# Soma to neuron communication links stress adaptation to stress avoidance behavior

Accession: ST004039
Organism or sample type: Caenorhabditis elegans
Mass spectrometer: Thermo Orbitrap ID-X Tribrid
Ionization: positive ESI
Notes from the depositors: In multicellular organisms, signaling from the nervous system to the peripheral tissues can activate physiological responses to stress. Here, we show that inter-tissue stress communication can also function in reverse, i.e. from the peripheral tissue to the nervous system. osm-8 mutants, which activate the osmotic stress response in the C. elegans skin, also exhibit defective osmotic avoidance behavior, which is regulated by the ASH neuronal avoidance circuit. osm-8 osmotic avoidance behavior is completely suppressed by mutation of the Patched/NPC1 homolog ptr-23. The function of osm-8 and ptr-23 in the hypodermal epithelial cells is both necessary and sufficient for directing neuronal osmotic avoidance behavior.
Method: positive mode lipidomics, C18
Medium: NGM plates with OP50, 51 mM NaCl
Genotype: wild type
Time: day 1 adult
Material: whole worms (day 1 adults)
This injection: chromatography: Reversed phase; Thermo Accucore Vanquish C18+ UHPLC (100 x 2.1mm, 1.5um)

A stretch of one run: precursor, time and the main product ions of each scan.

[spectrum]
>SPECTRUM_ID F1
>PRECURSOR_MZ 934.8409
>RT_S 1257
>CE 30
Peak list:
• 102.127: 999
• 103.131: 154
• 165.955: 14
• 541.742: 12
• 563.502: 13

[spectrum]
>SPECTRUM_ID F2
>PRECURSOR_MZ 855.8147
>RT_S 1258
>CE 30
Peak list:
• 120.984: 761
• 137.911: 766
• 138.974: 722
• 142.866: 728
• 250.253: 999
• 300.993: 820
• 429.798: 852
• 457.476: 853
• 826.393: 787

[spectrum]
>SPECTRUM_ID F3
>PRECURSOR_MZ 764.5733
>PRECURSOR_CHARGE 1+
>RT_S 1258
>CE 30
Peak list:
• 102.127: 999
• 112.317: 49
• 202.834: 47
• 236.662: 49
• 603.172: 45

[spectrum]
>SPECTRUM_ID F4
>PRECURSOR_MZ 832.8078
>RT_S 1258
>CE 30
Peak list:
• 95.086: 632
• 97.102: 246
• 109.102: 380
• 121.102: 226
• 139.151: 179
• 150.139: 185
• 169.872: 174
• 184.074: 279
• 286.057: 203
• 524.474: 292
• 525.477: 520
• 526.479: 234
• 571.548: 791
• 572.554: 999
• 573.553: 971
• 603.171: 178
• 643.431: 207

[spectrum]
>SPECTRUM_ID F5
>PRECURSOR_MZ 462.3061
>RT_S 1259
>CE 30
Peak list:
• 88.112: 999
• 102.128: 524
• 210.258: 367
• 214.260: 356
• 377.130: 406

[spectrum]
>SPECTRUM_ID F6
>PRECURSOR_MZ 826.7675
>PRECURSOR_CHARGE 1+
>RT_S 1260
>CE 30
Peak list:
• 95.085: 297
• 123.118: 267
• 124.938: 294
• 184.073: 999
• 497.539: 322
• 626.629: 284

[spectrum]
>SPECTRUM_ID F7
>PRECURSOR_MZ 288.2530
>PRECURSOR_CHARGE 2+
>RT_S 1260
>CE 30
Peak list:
• 81.504: 107
• 88.076: 289
• 106.086: 999
• 151.996: 117
• 165.287: 144
• 227.202: 185
• 288.254: 279

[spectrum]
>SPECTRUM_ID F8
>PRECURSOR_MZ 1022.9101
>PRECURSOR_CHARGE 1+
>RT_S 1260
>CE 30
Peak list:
• 132.063: 978
• 149.988: 946
• 154.962: 812
• 164.158: 778
• 176.129: 775
• 230.088: 775
• 236.069: 765
• 237.275: 762
• 242.958: 941
• 245.109: 886
• 246.008: 830
• 257.967: 744
• 263.075: 758
• 291.093: 909
• 307.862: 856
• 381.310: 753
• 404.147: 990
• 429.469: 910
• 440.030: 973
• 452.729: 995
• 503.764: 773
• 541.593: 940
• 551.717: 738
• 568.235: 784
• 571.131: 815
• 572.117: 872
• 598.119: 816
• 602.282: 762
• 655.768: 999
• 782.928: 803
• 836.407: 880
• 845.586: 911
• 925.801: 807
• 945.278: 900
• 974.412: 839
• 999.678: 783

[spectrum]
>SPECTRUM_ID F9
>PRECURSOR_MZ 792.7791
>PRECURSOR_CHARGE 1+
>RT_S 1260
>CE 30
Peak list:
• 102.128: 913
• 184.073: 999

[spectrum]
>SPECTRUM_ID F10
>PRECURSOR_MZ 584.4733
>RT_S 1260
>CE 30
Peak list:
• 89.060: 999
• 133.086: 971
• 177.114: 251
• 407.307: 247

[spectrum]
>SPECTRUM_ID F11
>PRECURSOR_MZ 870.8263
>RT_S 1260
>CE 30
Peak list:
• 108.242: 920
• 118.579: 916
• 120.578: 927
• 265.579: 988
• 702.507: 922
• 840.039: 999

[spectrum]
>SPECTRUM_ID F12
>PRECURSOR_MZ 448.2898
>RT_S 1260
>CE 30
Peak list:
• 66.107: 463
• 68.838: 396
• 88.112: 999
• 97.803: 382
• 160.679: 376
• 213.442: 401
• 243.159: 367

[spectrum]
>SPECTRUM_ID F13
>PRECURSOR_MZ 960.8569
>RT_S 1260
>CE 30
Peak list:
• 102.127: 999
• 103.131: 184
• 406.409: 12
• 444.207: 11
• 641.933: 11
• 788.478: 10

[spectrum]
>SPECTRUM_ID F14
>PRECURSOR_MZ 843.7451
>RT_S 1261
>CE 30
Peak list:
• 95.085: 356
• 121.100: 300
• 135.117: 311
• 575.503: 989
• 843.736: 999

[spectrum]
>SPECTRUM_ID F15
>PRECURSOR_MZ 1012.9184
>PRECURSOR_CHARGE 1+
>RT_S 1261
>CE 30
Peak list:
• 306.885: 710
• 430.810: 999

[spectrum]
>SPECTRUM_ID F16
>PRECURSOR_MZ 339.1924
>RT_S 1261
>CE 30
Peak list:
• 71.078: 269
• 102.128: 999
• 119.028: 277
• 206.930: 318
• 240.305: 277
• 328.761: 317

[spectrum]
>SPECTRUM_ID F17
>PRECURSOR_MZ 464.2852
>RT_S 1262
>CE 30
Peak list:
• 74.096: 999
• 88.112: 609
• 168.129: 407
• 414.079: 573

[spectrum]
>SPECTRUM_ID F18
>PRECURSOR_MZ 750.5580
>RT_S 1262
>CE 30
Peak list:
• 88.112: 999
• 164.059: 90
• 325.347: 99
• 565.921: 96
• 591.830: 89

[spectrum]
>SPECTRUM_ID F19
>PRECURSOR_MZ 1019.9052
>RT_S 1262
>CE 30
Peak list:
• 125.120: 698
• 132.960: 816
• 162.120: 764
• 194.879: 726
• 198.853: 698
• 206.954: 674
• 208.096: 681
• 261.744: 706
• 262.886: 674
• 272.801: 778
• 273.291: 783
• 279.204: 747
• 295.047: 688
• 334.880: 740
• 337.957: 837
• 443.825: 788
• 447.403: 724
• 458.916: 732
• 501.996: 761
• 503.704: 711
• 522.937: 880
• 532.206: 713
• 532.645: 749
• 549.766: 700
• 570.080: 683
• 588.688: 999
• 597.385: 735
• 609.790: 762
• 687.222: 741
• 704.540: 737
• 761.585: 814
• 777.625: 780
• 785.037: 747
• 844.557: 844
• 872.454: 738
• 935.418: 754

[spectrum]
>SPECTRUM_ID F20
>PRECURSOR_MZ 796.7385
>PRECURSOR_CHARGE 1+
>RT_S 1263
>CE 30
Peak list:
• 184.074: 999
• 292.112: 592
• 333.263: 747
• 438.089: 684
• 523.476: 906
• 599.681: 607

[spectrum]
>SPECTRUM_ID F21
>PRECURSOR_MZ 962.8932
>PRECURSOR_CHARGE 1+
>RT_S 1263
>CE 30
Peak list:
• 102.127: 999
• 130.343: 150
• 136.177: 159
• 139.117: 161
• 183.717: 167
• 240.358: 162

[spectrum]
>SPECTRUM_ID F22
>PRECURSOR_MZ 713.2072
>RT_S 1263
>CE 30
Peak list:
• 231.203: 928
• 279.109: 866
• 549.452: 982
• 571.411: 999

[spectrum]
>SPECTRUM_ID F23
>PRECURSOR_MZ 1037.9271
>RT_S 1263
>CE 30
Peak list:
• 110.483: 753
• 306.631: 999
• 482.517: 741

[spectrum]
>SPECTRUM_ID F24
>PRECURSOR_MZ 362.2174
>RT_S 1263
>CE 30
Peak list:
• 101.244: 831
• 108.472: 789
• 173.388: 864
• 233.605: 851
• 270.469: 999
• 299.602: 759

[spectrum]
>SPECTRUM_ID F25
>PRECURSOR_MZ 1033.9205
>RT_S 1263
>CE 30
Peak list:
• 130.686: 864
• 139.369: 852
• 238.605: 852
• 241.308: 811
• 272.494: 850
• 450.795: 924
• 513.151: 999
• 734.641: 920

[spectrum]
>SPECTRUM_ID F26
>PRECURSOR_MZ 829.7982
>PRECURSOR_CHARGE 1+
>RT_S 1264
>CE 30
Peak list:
• 90.044: 318
• 184.074: 999
• 244.834: 284
• 263.250: 303
• 523.473: 391
• 570.546: 951
• 616.549: 300
• 753.539: 336

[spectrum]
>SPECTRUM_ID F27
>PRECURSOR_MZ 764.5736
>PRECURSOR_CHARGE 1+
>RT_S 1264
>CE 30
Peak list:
• 102.127: 999
• 322.364: 44
• 464.858: 40
• 481.863: 56
• 509.698: 47
• 578.895: 44

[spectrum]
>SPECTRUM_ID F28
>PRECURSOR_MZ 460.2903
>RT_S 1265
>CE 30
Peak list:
• 88.112: 656
• 102.128: 749
• 119.086: 999
• 159.066: 587
• 224.843: 456
• 349.186: 502

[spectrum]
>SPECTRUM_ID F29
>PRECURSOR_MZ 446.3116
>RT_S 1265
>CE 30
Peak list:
• 52.345: 352
• 56.299: 373
• 86.156: 354
• 86.418: 411
• 88.112: 999
• 102.128: 506
• 139.915: 408

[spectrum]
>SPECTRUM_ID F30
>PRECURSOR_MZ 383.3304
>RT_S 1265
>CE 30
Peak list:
• 58.746: 306
• 68.099: 277
• 80.691: 266
• 87.380: 257
• 98.762: 349
• 110.222: 294
• 172.233: 302
• 383.331: 999

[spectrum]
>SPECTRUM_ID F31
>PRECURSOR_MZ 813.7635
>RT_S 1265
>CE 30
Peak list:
• 154.901: 958
• 184.073: 999
• 634.957: 854
• 639.578: 808
• 672.899: 954

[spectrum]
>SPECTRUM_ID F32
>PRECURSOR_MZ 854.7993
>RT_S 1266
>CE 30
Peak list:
• 95.086: 999
• 359.783: 604
• 554.511: 698
• 681.304: 528

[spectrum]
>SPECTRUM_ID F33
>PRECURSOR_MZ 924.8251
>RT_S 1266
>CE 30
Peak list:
• 104.237: 831
• 241.410: 999

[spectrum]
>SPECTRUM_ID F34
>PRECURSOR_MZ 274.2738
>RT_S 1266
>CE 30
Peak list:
• 97.998: 260
• 274.273: 999

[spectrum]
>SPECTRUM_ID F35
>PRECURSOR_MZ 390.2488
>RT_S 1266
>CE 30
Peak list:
• 88.112: 274
• 146.999: 242
• 149.024: 999
• 327.378: 219

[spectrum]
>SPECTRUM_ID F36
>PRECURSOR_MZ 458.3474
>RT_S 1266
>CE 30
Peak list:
• 88.112: 771
• 102.128: 934
• 103.016: 999
• 301.002: 747

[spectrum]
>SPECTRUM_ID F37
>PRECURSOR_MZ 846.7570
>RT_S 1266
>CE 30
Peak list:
• 95.086: 999
• 97.102: 510
• 103.877: 509
• 109.101: 791
• 121.101: 466
• 135.117: 785
• 137.132: 551
• 163.150: 467
• 550.492: 555
• 577.517: 999
• 578.518: 943
• 589.523: 565
• 846.764: 841

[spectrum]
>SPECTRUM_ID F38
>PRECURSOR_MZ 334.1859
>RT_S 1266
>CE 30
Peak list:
• 72.971: 785
• 184.993: 833
• 209.807: 999
• 281.962: 919

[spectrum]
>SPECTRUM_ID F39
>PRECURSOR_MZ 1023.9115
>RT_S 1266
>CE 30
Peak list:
• 382.528: 788
• 808.174: 999
• 893.249: 881

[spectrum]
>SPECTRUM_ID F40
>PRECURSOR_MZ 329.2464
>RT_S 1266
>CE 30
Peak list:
• 75.087: 237
• 88.112: 238
• 102.127: 999
• 144.987: 223
